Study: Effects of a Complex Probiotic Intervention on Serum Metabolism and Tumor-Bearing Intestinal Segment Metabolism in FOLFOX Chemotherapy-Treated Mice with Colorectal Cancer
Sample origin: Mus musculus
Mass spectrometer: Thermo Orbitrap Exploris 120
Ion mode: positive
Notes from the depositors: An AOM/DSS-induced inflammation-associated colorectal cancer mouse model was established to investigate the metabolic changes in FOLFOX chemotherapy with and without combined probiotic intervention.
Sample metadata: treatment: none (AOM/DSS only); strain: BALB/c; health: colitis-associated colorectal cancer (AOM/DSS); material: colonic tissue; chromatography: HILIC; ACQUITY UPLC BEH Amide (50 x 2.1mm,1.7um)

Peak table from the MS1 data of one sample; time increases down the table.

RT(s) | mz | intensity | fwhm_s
134 | 149.071 | 3.2e5 | 21
135 | 258.170 | 2.1e6 | 5
135 | 221.095 | 1.1e6 | 4
135 | 419.290 | 9.0e5 | 3
135 | 304.144 | 6.9e5 | 3
135 | 122.081 | 6.8e5 | 30
135 | 428.301 | 5.2e5 | 3
135 | 248.103 | 4.6e5 | 3
135 | 346.259 | 4.3e5 | 3
135 | 107.967 | 4.0e5 | 16
135 | 257.097 | 3.9e5 | 3
135 | 274.176 | 3.3e5 | 5
135 | 173.140 | 3.2e5 | 9
135 | 276.137 | 1.3e6 | 2
135 | 99.055 | 6.3e5 | 20
135 | 207.113 | 6.3e5 | 4
135 | 128.107 | 5.6e5 | 3
135 | 342.250 | 5.0e5 | 5
135 | 315.145 | 4.5e5 | 4
135 | 217.118 | 4.5e5 | 3
136 | 129.102 | 1.5e6 | 5
136 | 154.061 | 9.1e5 | 3
136 | 140.118 | 7.6e5 | 15
136 | 415.303 | 6.1e5 | 5
136 | 401.337 | 5.9e5 | 3
136 | 137.059 | 4.0e5 | 16
136 | 87.092 | 3.2e5 | 10
136 | 396.177 | 3.1e5 | 5
136 | 430.317 | 3.0e5 | 8
137 | 399.322 | 6.9e5 | 3
137 | 277.089 | 5.1e5 | 5
137 | 114.102 | 3.9e5 | 3
137 | 112.061 | 3.5e5 | 14
137 | 222.112 | 3.2e5 | 22
137 | 258.108 | 3.3e6 | 3
137 | 318.227 | 1.8e6 | 3
137 | 362.185 | 1.7e6 | 3
137 | 204.087 | 1.5e6 | 7
137 | 118.122 | 1.3e6 | 3
137 | 126.066 | 8.3e5 | 4
